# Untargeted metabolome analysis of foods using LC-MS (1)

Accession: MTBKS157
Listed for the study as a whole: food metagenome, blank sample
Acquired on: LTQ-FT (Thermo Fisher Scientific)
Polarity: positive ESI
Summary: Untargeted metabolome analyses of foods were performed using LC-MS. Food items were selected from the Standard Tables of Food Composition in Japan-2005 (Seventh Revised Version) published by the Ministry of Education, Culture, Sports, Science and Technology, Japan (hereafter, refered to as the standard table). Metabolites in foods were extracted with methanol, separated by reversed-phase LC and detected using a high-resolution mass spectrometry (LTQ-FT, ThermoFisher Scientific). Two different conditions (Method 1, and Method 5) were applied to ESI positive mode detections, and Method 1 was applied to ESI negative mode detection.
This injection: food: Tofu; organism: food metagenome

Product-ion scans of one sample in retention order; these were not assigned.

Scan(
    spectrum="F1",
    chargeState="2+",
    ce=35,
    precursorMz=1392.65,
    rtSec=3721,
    peakList=[(1371.5040,95),(1830.7131,55),(1872.7347,66),(1879.1155,142),(1894.6478,88),(1903.1940,501),(1921.6625,126),(1926.3318,219),(1938.5253,60),(1941.0917,880),(1952.7697,77),(1956.1288,999),(1967.3953,66),(1976.7428,96),(1980.2726,206),(1983.5099,162),(1989.3977,45),(1996.1471,99)]
)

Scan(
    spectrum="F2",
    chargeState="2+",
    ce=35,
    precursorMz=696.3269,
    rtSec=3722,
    peakList=[(255.1393,361),(319.3990,115),(406.4304,154),(469.1929,208),(486.1793,624),(647.6594,188),(678.2680,999),(944.2837,153),(981.6355,426),(1087.9521,350),(1353.2697,320)]
)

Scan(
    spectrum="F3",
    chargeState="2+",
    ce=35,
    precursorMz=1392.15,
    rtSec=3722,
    peakList=[(1811.7566,62),(1886.3475,148),(1903.1852,51),(1928.5157,48),(1935.8888,139),(1940.2919,128),(1945.5896,518),(1950.7205,94),(1953.0167,48),(1953.7362,82),(1967.0133,184),(1971.4880,47),(1976.0538,182),(1986.5219,999),(1989.2932,119),(1995.5380,546)]
)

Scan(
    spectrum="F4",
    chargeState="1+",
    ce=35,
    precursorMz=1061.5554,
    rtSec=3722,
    peakList=[(332.0289,999)]
)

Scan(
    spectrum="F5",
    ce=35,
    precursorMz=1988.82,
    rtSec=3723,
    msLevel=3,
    peakList=[(1792.0989,60),(1792.9407,68),(1836.8870,159),(1867.7566,44),(1889.5256,51),(1905.6323,56),(1912.1799,52),(1912.8987,120),(1931.8210,147),(1934.2168,225),(1941.6042,65),(1949.9045,130),(1960.4192,245),(1962.5457,52),(1964.4004,74),(1965.5469,68),(1968.5608,56),(1974.3665,244),(1980.2820,159),(1981.2288,67),(1981.8640,999)]
)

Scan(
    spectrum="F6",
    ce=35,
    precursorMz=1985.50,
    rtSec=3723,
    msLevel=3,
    peakList=[(1819.2263,52),(1849.9412,87),(1871.6431,236),(1880.3503,182),(1881.2595,906),(1894.5820,999),(1904.7688,143),(1919.2676,61),(1925.8916,51),(1926.9719,484),(1938.7620,246),(1949.9343,298),(1951.5454,61),(1965.7612,664),(1967.7471,69),(1970.3186,49),(1977.6062,58),(1978.7859,119)]
)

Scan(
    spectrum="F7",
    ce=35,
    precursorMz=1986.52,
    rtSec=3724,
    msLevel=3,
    peakList=[(1949.0388,126),(1961.2219,999),(1971.6101,246),(1973.8953,94),(1975.1287,195)]
)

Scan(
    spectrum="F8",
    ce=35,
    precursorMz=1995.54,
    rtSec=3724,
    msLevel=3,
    peakList=[(1767.4460,50),(1818.9629,58),(1909.0037,137),(1911.9888,61),(1913.2693,48),(1914.4822,147),(1923.1477,78),(1928.1992,64),(1939.7905,70),(1943.0251,369),(1951.7656,715),(1960.7708,65),(1963.9424,999),(1969.5901,67),(1976.6785,821),(1989.7195,151),(1990.6755,52)]
)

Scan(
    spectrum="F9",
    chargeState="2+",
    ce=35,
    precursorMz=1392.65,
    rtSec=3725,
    peakList=[(1806.2623,70),(1830.5963,148),(1854.4418,43),(1866.8776,92),(1903.3376,108),(1905.5111,47),(1913.2220,189),(1922.0104,94),(1925.9208,83),(1941.8461,93),(1943.2811,999),(1955.5677,90),(1959.1448,63),(1963.0160,91),(1963.9950,93),(1965.9811,86),(1970.5007,107),(1979.6536,355),(1984.2400,158),(1989.6725,161),(1994.5443,69),(1995.7888,65)]
)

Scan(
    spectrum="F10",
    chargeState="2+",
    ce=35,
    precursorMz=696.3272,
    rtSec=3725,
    peakList=[(303.9467,323),(305.3414,616),(542.0242,201),(547.5161,999),(555.4666,358),(584.3024,183),(635.5215,586),(678.5235,653),(1120.6436,359)]
)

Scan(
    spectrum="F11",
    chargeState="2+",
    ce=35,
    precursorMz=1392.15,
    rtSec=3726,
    peakList=[(1776.7628,129),(1811.4633,62),(1839.7620,97),(1850.0212,54),(1909.7054,45),(1914.4669,136),(1919.6974,69),(1937.7494,46),(1946.5116,51),(1949.4261,52),(1952.5226,679),(1958.8484,152),(1969.2645,120),(1978.9646,999),(1980.5182,105),(1992.8424,91),(1999.9318,41)]
)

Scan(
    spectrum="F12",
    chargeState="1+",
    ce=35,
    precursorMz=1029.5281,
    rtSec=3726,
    peakList=[(763.3770,999),(970.4603,296)]
)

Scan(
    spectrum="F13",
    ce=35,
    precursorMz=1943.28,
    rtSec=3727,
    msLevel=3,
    peakList=[(1806.0015,107),(1851.3923,296),(1853.7793,65),(1881.9810,158),(1902.5452,40),(1904.7046,66),(1906.5720,102),(1907.8591,999),(1922.5085,209),(1923.6697,219)]
)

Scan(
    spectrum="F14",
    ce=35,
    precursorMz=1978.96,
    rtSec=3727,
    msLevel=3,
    peakList=[(1655.0488,85),(1694.1179,43),(1829.1807,45),(1832.8416,131),(1844.4626,50),(1857.1465,85),(1877.3784,45),(1891.3479,80),(1896.0908,120),(1898.3196,53),(1899.1758,339),(1903.7148,69),(1913.3623,999),(1917.5618,131),(1919.1636,273),(1932.2920,214),(1940.4468,519),(1941.6614,136),(1944.8806,221),(1953.3264,116),(1955.4749,110),(1959.0637,50),(1963.4392,918)]
)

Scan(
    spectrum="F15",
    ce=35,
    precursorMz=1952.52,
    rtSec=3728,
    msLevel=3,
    peakList=[(1186.5249,77),(1882.0083,255),(1883.4414,43),(1891.6411,42),(1905.6267,148),(1908.2354,384),(1908.9807,756),(1909.6111,991),(1922.0715,49),(1924.3850,56),(1934.7368,238),(1935.8889,111),(1936.8386,999),(1949.9958,164)]
)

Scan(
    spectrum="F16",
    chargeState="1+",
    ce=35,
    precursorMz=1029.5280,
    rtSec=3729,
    peakList=[(382.3918,216),(492.7355,149),(790.8649,369),(992.8567,999)]
)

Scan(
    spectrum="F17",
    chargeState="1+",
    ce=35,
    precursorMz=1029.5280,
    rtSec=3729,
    peakList=[(279.1510,162),(417.1646,231),(702.0884,999),(740.3645,706),(900.7789,162)]
)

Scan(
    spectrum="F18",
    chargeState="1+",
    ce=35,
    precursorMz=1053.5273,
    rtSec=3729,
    peakList=[(508.5645,117),(525.0034,215),(621.4236,470),(837.4814,750),(859.8171,592),(907.3871,206),(1009.4332,999)]
)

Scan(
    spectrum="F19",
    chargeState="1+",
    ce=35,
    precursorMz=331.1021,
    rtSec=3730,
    peakList=[(108.9601,121),(126.8390,80),(168.8312,999),(210.9093,483),(253.2106,80),(270.1990,64),(270.9769,49),(295.3272,41),(313.0257,168)]
)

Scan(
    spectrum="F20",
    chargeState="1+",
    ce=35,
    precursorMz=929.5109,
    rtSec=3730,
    peakList=[(408.7388,463),(852.5250,999)]
)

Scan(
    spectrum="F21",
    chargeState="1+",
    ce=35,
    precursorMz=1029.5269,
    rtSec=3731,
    peakList=[(286.9934,141),(674.7886,659),(979.3673,999)]
)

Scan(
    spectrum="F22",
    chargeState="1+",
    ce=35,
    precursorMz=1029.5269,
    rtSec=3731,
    peakList=[(398.3178,173),(846.5037,999),(969.7500,552),(986.7567,351)]
)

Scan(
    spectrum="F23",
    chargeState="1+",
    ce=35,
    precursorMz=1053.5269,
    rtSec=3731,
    peakList=[(529.3111,999),(666.1498,977),(799.2616,425),(1008.5649,376),(1009.3430,910)]
)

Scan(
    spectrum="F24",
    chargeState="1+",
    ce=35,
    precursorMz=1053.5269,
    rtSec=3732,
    peakList=[(415.0634,560),(446.0168,999),(714.3350,947),(937.6035,914)]
)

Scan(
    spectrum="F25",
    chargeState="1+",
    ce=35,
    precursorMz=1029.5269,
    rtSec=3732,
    peakList=[(643.0997,600),(668.3061,763),(717.3262,999)]
)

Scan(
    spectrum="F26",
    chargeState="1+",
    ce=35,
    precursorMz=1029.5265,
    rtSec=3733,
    peakList=[(716.2719,910),(946.8409,999)]
)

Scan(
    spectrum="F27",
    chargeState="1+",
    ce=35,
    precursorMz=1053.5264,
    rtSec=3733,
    peakList=[(503.8796,57),(507.2836,218),(581.0468,81),(877.5056,109),(905.6649,145),(983.0342,154),(1009.0195,951),(1009.7609,999),(1021.6826,81),(1030.9352,310)]
)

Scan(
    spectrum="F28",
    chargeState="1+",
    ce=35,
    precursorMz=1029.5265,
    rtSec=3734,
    peakList=[(683.4540,999),(707.6040,225),(713.8323,437),(817.4840,360),(933.2736,439),(1014.3940,367)]
)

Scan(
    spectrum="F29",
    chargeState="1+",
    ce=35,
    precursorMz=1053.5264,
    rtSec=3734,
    peakList=[(575.9413,224),(630.8695,572),(843.5533,999),(891.0505,142),(910.4095,462),(948.4199,169),(969.0762,400),(1009.5471,483),(1010.6892,758),(1036.0417,273),(1036.6846,489)]
)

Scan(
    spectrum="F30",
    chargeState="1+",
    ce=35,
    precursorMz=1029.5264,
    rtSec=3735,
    peakList=[(455.9030,999),(554.0013,523),(687.0456,739),(703.2879,361),(707.5216,565),(849.6406,882),(956.2019,415)]
)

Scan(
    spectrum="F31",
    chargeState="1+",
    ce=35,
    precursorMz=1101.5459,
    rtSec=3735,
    peakList=[(622.1957,67),(773.2554,999),(1084.4446,135)]
)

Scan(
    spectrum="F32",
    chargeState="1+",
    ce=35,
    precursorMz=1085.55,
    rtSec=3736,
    peakList=[(667.3781,999),(777.2432,642),(937.0408,220),(1043.1150,528)]
)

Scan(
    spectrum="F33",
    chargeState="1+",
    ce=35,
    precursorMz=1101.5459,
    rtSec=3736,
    peakList=[(492.6520,999)]
)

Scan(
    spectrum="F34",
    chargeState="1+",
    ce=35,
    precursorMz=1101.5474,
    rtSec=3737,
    peakList=[(443.8069,271),(725.3885,282),(1019.6565,999),(1083.8009,152)]
)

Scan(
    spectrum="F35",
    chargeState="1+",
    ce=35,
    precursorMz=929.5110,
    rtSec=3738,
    peakList=[(254.2576,966),(599.2477,795),(774.4777,999),(789.7056,452),(860.8078,862)]
)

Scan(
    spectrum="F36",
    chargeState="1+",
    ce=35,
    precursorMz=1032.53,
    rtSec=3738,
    peakList=[(355.2213,999),(547.6877,682),(828.5000,740),(873.5325,206),(934.3429,839),(988.7847,727),(996.4841,460)]
)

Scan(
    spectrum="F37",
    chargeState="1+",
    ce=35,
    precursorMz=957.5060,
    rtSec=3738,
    peakList=[(317.7136,256),(330.3771,205),(360.3882,608),(425.2756,207),(439.7473,571),(515.6680,194),(613.1965,398),(684.2082,118),(795.8915,314),(811.5847,999),(885.3719,524),(891.1400,327),(897.5806,564),(898.5045,191)]
)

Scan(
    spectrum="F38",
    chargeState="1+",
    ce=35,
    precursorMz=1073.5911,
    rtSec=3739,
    peakList=[(743.2134,966),(835.0256,915),(926.2194,999),(1029.8359,679)]
)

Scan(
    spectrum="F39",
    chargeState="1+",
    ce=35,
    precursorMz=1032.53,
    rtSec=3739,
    peakList=[(551.6760,344),(597.0743,554),(713.1010,615),(776.8530,554),(996.6953,999)]
)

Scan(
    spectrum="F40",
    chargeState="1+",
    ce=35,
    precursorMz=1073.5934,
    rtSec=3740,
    peakList=[(323.9062,558),(707.4813,999),(712.3364,494),(746.7758,324),(752.1699,346),(926.0103,741),(933.8867,544),(1035.2312,730)]
)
